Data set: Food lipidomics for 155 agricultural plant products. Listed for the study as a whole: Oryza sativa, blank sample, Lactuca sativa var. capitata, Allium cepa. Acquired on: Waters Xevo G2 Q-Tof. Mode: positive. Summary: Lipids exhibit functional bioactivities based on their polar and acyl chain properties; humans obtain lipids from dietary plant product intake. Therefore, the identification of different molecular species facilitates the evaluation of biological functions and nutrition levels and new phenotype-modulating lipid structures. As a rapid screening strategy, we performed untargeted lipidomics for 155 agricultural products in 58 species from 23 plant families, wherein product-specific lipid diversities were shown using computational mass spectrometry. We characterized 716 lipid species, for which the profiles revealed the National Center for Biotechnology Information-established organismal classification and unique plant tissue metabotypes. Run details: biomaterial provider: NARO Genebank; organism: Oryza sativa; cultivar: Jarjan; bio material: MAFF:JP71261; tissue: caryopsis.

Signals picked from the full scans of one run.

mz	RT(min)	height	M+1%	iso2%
183.097	7.02	9.8e2	-	-
141.092	7.02	6.6e2	-	-
293.194	7.02	6.3e2	-	-
413.268	7.03	9.8e2	25	-
171.151	7.03	1.3e3	-	-
449.347	7.03	6.5e2	-	-
371.309	7.04	7.8e2	-	-
1052.846	7.04	6.8e2	-	-
185.120	7.04	8.3e2	-	-
920.754	7.04	6.0e2	-	-
736.645	7.05	1.2e3	42	-
103.113	7.05	8.3e2	-	-
213.154	7.05	6.5e2	-	-
193.141	7.05	8.7e2	-	-
670.634	7.05	6.2e2	-	-
714.588	7.05	5.9e2	-	-
862.734	7.06	9.4e2	-	-
393.293	7.06	7.9e2	-	-
119.089	7.06	6.1e2	-	-
879.768	7.06	6.0e2	-	-
749.660	7.06	5.9e2	-	-
229.146	7.06	9.0e2	-	-
209.119	7.06	9.0e2	-	-
193.148	7.06	6.6e2	-	-
153.093	7.06	6.3e2	-	-
179.108	7.06	6.2e2	-	-
211.135	7.06	1.6e3	-	-
111.085	7.06	6.6e2	-	-
896.730	7.07	8.0e2	-	-
139.053	7.07	6.6e2	-	-
167.037	7.07	6.0e2	-	-
420.319	7.07	1.5e3	-	-
183.102	7.07	1.4e3	-	-
713.582	7.07	8.1e2	-	-
931.805	7.07	7.0e2	-	-
163.132	7.07	6.8e2	-	-
893.792	7.07	6.3e2	-	-
207.160	7.07	5.9e2	-	-
674.592	7.08	1.7e3	44	-
167.106	7.08	7.7e2	-	-
171.148	7.08	1.2e3	-	-
399.348	7.08	1.2e3	-	-
905.805	7.08	1.2e3	-	-
171.103	7.08	8.6e2	-	-
239.135	7.08	6.0e2	-	-
660.631	7.09	8.9e2	-	-
123.082	7.09	8.3e2	-	-
393.347	7.09	8.0e2	-	-
934.808	7.09	8.9e2	-	-
269.177	7.09	7.6e2	-	-
710.696	7.09	6.1e2	-	-
885.689	7.10	6.9e2	-	-
798.723	7.10	1.4e3	-	-
696.646	7.10	1.2e3	-	-
829.724	7.10	1.1e3	-	-
906.259	7.10	1.0e3	-	-
928.782	7.10	8.8e2	-	-
1034.820	7.10	8.6e2	-	-
1035.802	7.10	6.8e2	-	-
905.788	7.11	1.3e3	-	-
867.788	7.11	9.0e2	-	-
428.384	7.11	7.6e2	-	-
921.747	7.12	1.0e3	-	-
900.758	7.12	9.8e2	-	-
229.142	7.12	8.7e2	-	-
199.166	7.12	8.3e2	-	-
907.255	7.13	1.5e3	67	23
399.340	7.15	1.1e3	-	-
171.152	7.15	1.0e3	-	-
225.111	7.15	8.8e2	-	-
903.530	7.15	8.4e2	32	-
902.514	7.15	7.3e2	-	-
932.804	7.17	1.6e3	-	-
926.773	7.17	1.0e3	-	-
213.113	7.17	8.0e2	-	-
901.528	7.17	6.2e2	-	-
682.647	7.19	1.4e3	-	-
933.678	7.19	1.3e3	44	-
409.378	7.19	1.3e3	38	-
195.124	7.19	8.7e2	-	-
427.383	7.20	1.4e3	-	-
931.805	7.20	1.4e3	-	-
824.750	7.20	1.1e3	-	-
874.773	7.20	6.7e2	-	-
956.795	7.20	6.5e2	-	-
157.086	7.20	6.0e2	-	-
933.696	7.21	1.0e3	55	-
103.110	7.21	8.7e2	-	-
879.759	7.21	6.1e2	-	-
211.133	7.23	1.0e3	-	-
904.778	7.23	1.0e3	-	-
449.335	7.23	7.5e2	-	-
848.290	7.23	6.8e2	46	-
185.118	7.23	6.3e2	-	-
837.721	7.24	1.3e3	-	-
897.726	7.24	8.0e2	-	-
846.300	7.24	7.8e2	-	-
958.804	7.24	7.2e2	-	-
937.719	7.26	9.8e2	-	-
881.763	7.26	9.1e2	65	-
788.671	7.27	1.5e3	-	-
957.821	7.27	1.2e3	-	-
922.756	7.27	1.0e3	-	-
727.618	7.27	8.7e2	-	-
938.710	7.27	7.0e2	-	-
129.103	7.28	1.7e3	-	-
384.347	7.28	7.1e2	-	-
271.149	7.28	6.9e2	-	-
195.120	7.28	6.4e2	-	-
959.827	7.29	6.4e2	-	-
882.760	7.29	6.3e2	-	-
922.743	7.30	1.1e3	-	-
886.760	7.30	9.8e2	-	-
187.092	7.30	6.3e2	-	-
944.811	7.30	5.9e2	-	-
211.096	7.31	7.6e2	-	-
209.117	7.31	7.4e2	-	-
399.346	7.32	1.3e3	-	-
171.147	7.32	9.6e2	-	-
944.823	7.32	7.3e2	-	-
738.654	7.32	5.9e2	-	-
371.313	7.33	1.1e3	-	-
687.604	7.33	9.3e2	44	-
897.749	7.33	7.1e2	-	-
689.579	7.34	1.1e3	-	-
1015.782	7.34	1.0e3	-	-
201.119	7.34	9.2e2	-	-
864.769	7.34	8.4e2	-	-
255.158	7.34	7.0e2	-	-
894.796	7.35	1.5e3	-	-
929.770	7.35	1.2e3	-	-
393.354	7.35	8.5e2	-	-
209.077	7.35	7.1e2	-	-
863.753	7.36	1.7e3	-	-
795.630	7.36	1.1e3	61	-
901.523	7.36	1.0e3	-	-
288.176	7.36	6.8e2	-	-
903.522	7.37	1.7e3	-	-
574.558	7.37	1.2e3	-	-
866.779	7.38	1.4e3	63	-
245.134	7.38	6.8e2	-	-
103.114	7.40	1.0e3	-	-
940.776	7.40	8.1e2	-	-
675.613	7.42	9.7e2	57	-
338.340	7.42	8.4e2	-	-
239.133	7.42	7.6e2	-	-
260.148	7.42	7.3e2	-	-
167.106	7.42	5.9e2	-	-
864.749	7.44	1.3e3	-	-
151.096	7.44	8.5e2	-	-
444.396	7.44	7.7e2	-	-
945.760	7.44	7.5e2	-	-
393.296	7.44	5.9e2	-	-
902.772	7.45	1.2e3	57	-
903.786	7.45	1.1e3	-	-
924.772	7.45	7.6e2	-	-
169.123	7.45	6.5e2	-	-
169.087	7.47	1.4e3	-	-
395.366	7.47	1.2e3	-	-
910.691	7.47	1.2e3	-	-
897.752	7.47	1.0e3	-	-
959.803	7.47	9.5e2	-	-
710.641	7.47	6.9e2	-	-
123.081	7.47	6.1e2	-	-
909.704	7.48	1.3e3	-	-
119.088	7.48	9.2e2	-	-
445.400	7.48	7.3e2	-	-
427.378	7.49	1.6e3	-	-
935.696	7.49	1.2e3	-	-
928.795	7.49	1.2e3	-	-
193.145	7.49	1.0e3	-	-
245.137	7.49	7.3e2	-	-
229.142	7.51	6.9e2	-	-
179.107	7.52	7.9e2	-	-
213.147	7.52	7.9e2	-	-
706.611	7.52	6.9e2	-	-
689.583	7.54	6.1e2	-	-
944.755	7.54	1.4e3	-	-
171.146	7.54	9.2e2	-	-
943.800	7.54	8.6e2	-	-
840.684	7.55	1.1e3	-	-
519.293	7.55	1.0e3	-	-
195.123	7.55	8.7e2	-	-
698.654	7.55	8.4e2	-	-
980.278	7.56	1.2e3	-	-
211.135	7.56	1.1e3	-	-
413.262	7.57	6.6e2	-	-
791.689	7.58	1.2e3	-	-
983.264	7.58	6.9e2	-	-
209.113	7.58	6.1e2	-	-
752.680	7.59	8.5e2	-	-
371.316	7.59	7.9e2	-	-
130.160	7.59	6.5e2	-	-
944.803	7.59	6.3e2	58	-
195.135	7.59	6.2e2	-	-
790.684	7.60	1.8e3	-	-
895.806	7.60	1.2e3	-	-
1012.833	7.60	9.1e2	40	-
251.178	7.61	1.2e3	-	-
791.703	7.61	7.5e2	-	-
866.723	7.61	7.3e2	-	-
753.671	7.62	6.4e2	-	-
193.143	7.63	1.1e3	-	-
399.344	7.63	9.1e2	-	-
420.318	7.64	1.4e3	45	-
933.812	7.64	1.2e3	-	-
399.348	7.64	8.9e2	-	-
171.149	7.66	1.2e3	-	-
922.309	7.66	9.2e2	-	-
921.835	7.68	1.7e3	-	-
869.718	7.68	1.4e3	68	-
449.331	7.68	1.0e3	-	-
684.660	7.68	9.5e2	-	-
444.394	7.68	7.0e2	-	-
251.186	7.70	1.7e3	-	-
913.658	7.70	1.2e3	-	-
946.848	7.70	1.1e3	-	-
907.772	7.70	8.5e2	-	-
933.772	7.71	1.4e3	-	-
937.707	7.71	1.0e3	-	-
897.745	7.71	7.3e2	-	-
1007.867	7.71	6.1e2	-	-
197.156	7.71	5.9e2	-	-
944.823	7.73	1.4e3	54	-
228.192	7.73	1.4e3	-	-
740.674	7.73	1.0e3	-	-
904.798	7.73	9.0e2	-	-
129.106	7.73	9.0e2	-	-
930.807	7.73	7.5e2	-	-
129.102	7.74	1.3e3	-	-
911.698	7.74	1.2e3	-	-
103.113	7.75	1.0e3	-	-
211.133	7.75	9.4e2	-	-
205.087	7.77	6.1e2	-	-
947.772	7.79	1.5e3	36	-
937.725	7.79	1.1e3	-	-
863.646	7.81	1.2e3	-	-
896.730	7.81	9.9e2	-	-
227.130	7.81	9.3e2	-	-
856.739	7.81	8.7e2	-	-
255.162	7.81	6.5e2	-	-
837.656	7.82	1.6e3	-	-
708.632	7.82	1.5e3	-	-
691.599	7.82	1.2e3	-	-
836.632	7.82	9.8e2	-	-
836.672	7.82	8.4e2	-	-
444.402	7.82	7.8e2	-	-
428.376	7.82	6.0e2	-	-
244.162	7.82	5.9e2	-	-
804.698	7.84	1.2e3	54	-
169.083	7.84	1.1e3	-	-
857.745	7.84	9.4e2	-	-
151.095	7.84	8.6e2	-	-
767.704	7.84	8.6e2	-	-
293.200	7.84	6.5e2	-	-
942.799	7.85	8.4e2	-	-
171.099	7.85	8.2e2	-	-
213.113	7.85	6.3e2	-	-
228.197	7.87	1.7e3	22	-
427.379	7.87	1.6e3	-	-
873.718	7.87	1.1e3	-	-
399.344	7.87	8.7e2	-	-
241.142	7.87	6.5e2	-	-
309.230	7.87	6.2e2	-	-
874.711	7.88	8.4e2	-	-
139.043	7.88	6.2e2	-	-
873.688	7.89	1.8e3	36	-
833.724	7.89	1.4e3	-	-
754.699	7.89	9.7e2	-	-
889.650	7.89	8.7e2	73	-
123.082	7.89	6.7e2	-	-
288.186	7.89	6.1e2	-	-
449.339	7.92	9.7e2	-	-
942.816	7.92	7.3e2	62	-
197.112	7.92	7.1e2	-	-
938.792	7.94	1.2e3	-	-
950.822	7.94	9.6e2	-	-
253.146	7.94	8.4e2	-	-
921.847	7.97	1.2e3	-	-
1054.287	7.97	7.9e2	-	-
868.642	7.97	5.9e2	-	-
922.742	7.99	1.4e3	-	-
830.724	7.99	1.3e3	-	-
934.805	7.99	1.0e3	-	-
950.780	7.99	6.2e2	-	-
780.703	8.02	1.4e3	42	-
696.627	8.02	9.0e2	-	-
205.084	8.02	7.6e2	-	-
199.170	8.02	6.4e2	-	-
171.147	8.05	7.2e2	-	-
975.831	8.05	7.1e2	-	-
888.762	8.08	9.2e2	-	-
962.840	8.08	8.2e2	-	-
833.735	8.08	7.3e2	-	-
420.328	8.08	6.7e2	-	-
213.114	8.08	5.9e2	-	-
149.023	8.11	1.5e3	-	-
195.129	8.11	6.8e2	-	-
251.183	8.13	1.5e3	-	-
185.120	8.13	9.7e2	-	-
155.111	8.13	7.6e2	-	-
141.093	8.13	6.4e2	-	-
279.159	8.15	1.6e3	-	-
710.643	8.15	1.6e3	-	-
227.133	8.15	1.1e3	-	-
193.140	8.15	9.6e2	-	-
930.811	8.15	9.5e2	-	-
211.137	8.15	6.0e2	-	-
169.086	8.17	7.4e2	-	-
871.559	8.19	1.1e3	-	-
195.119	8.19	8.2e2	-	-
371.316	8.19	6.4e2	-	-
970.817	8.23	1.0e3	-	-
980.819	8.26	9.6e2	-	-
969.811	8.26	7.6e2	-	-
919.702	8.30	1.7e3	-	-
953.840	8.30	8.2e2	-	-
951.815	8.33	1.4e3	-	-
920.839	8.33	1.2e3	-	-
782.725	8.37	1.5e3	53	-
976.848	8.40	1.1e3	-	-
227.129	8.40	9.1e2	-	-
946.851	8.43	1.1e3	-	-
171.150	8.43	6.6e2	-	-
808.735	8.46	1.6e3	69	-
708.669	8.46	1.3e3	-	-
575.506	8.49	1.2e3	-	-
855.768	8.49	1.0e3	-	-
945.804	8.49	7.2e2	-	-
957.840	8.49	7.0e2	-	-
896.750	8.53	1.2e3	-	-
227.125	8.53	9.7e2	-	-
881.676	8.53	7.3e2	-	-
1000.869	8.56	8.1e2	-	-
901.684	8.60	1.5e3	-	-
897.794	8.60	6.1e2	220	-
279.153	8.64	1.6e3	-	-
103.115	8.67	9.9e2	-	-
171.146	8.67	9.0e2	-	-
944.846	8.67	8.2e2	-	-
953.843	8.67	7.7e2	-	-
810.744	8.70	1.0e3	-	-
211.134	8.70	8.1e2	-	-
193.145	8.74	1.0e3	-	-
810.764	8.77	1.4e3	50	-
103.112	8.77	9.7e2	-	-
959.836	8.77	7.1e2	-	-
932.838	8.81	1.1e3	-	-
931.840	8.85	1.0e3	-	-
896.736	8.88	8.4e2	-	-
883.781	8.92	1.7e3	-	-
985.862	8.92	9.7e2	-	-
658.648	8.95	1.6e3	-	-
988.848	8.95	1.4e3	-	-
974.852	8.95	9.9e2	-	-
149.021	8.98	1.1e3	-	-
195.124	8.98	6.8e2	-	-
149.024	9.02	1.1e3	-	-
955.854	9.02	9.8e2	-	-
171.149	9.02	9.5e2	-	-
399.345	9.02	7.7e2	-	-
679.620	9.05	1.6e3	-	-
279.162	9.05	1.4e3	-	-
420.316	9.05	1.1e3	-	-
193.146	9.05	8.9e2	-	-
897.727	9.19	1.4e3	-	-
950.822	9.19	1.1e3	-	-
899.745	9.19	8.3e2	-	-
933.855	9.22	1.6e3	-	-
878.057	9.22	1.6e3	-	-
902.381	9.26	1.5e3	-	-
879.693	9.26	1.3e3	-	-
987.868	9.29	1.1e3	-	-
901.596	9.29	6.2e2	-	-
958.880	9.33	1.4e3	-	-
838.787	9.33	1.2e3	-	-
395.370	9.33	1.1e3	-	-
990.863	9.33	1.1e3	-	-
958.832	9.36	1.4e3	-	-
986.861	9.36	1.0e3	-	-
925.744	9.39	1.2e3	-	-
898.792	9.39	8.1e2	-	-
169.087	9.42	8.0e2	-	-
449.340	9.42	7.8e2	-	-
1058.926	9.42	6.7e2	-	-
895.770	9.45	1.3e3	69	-
171.146	9.45	8.6e2	-	-
694.659	9.45	6.5e2	-	-
1044.919	9.47	1.5e3	60	-
911.760	9.47	8.0e2	-	-
183.103	9.47	7.5e2	-	-
155.108	9.47	6.1e2	-	-
269.182	9.47	5.9e2	-	-
427.378	9.50	1.6e3	-	-
384.373	9.52	1.4e3	-	-
928.651	9.52	9.8e2	-	-
151.101	9.52	6.0e2	-	-
708.661	9.54	1.6e3	-	-
395.364	9.54	1.6e3	-	-
279.162	9.54	1.3e3	-	-
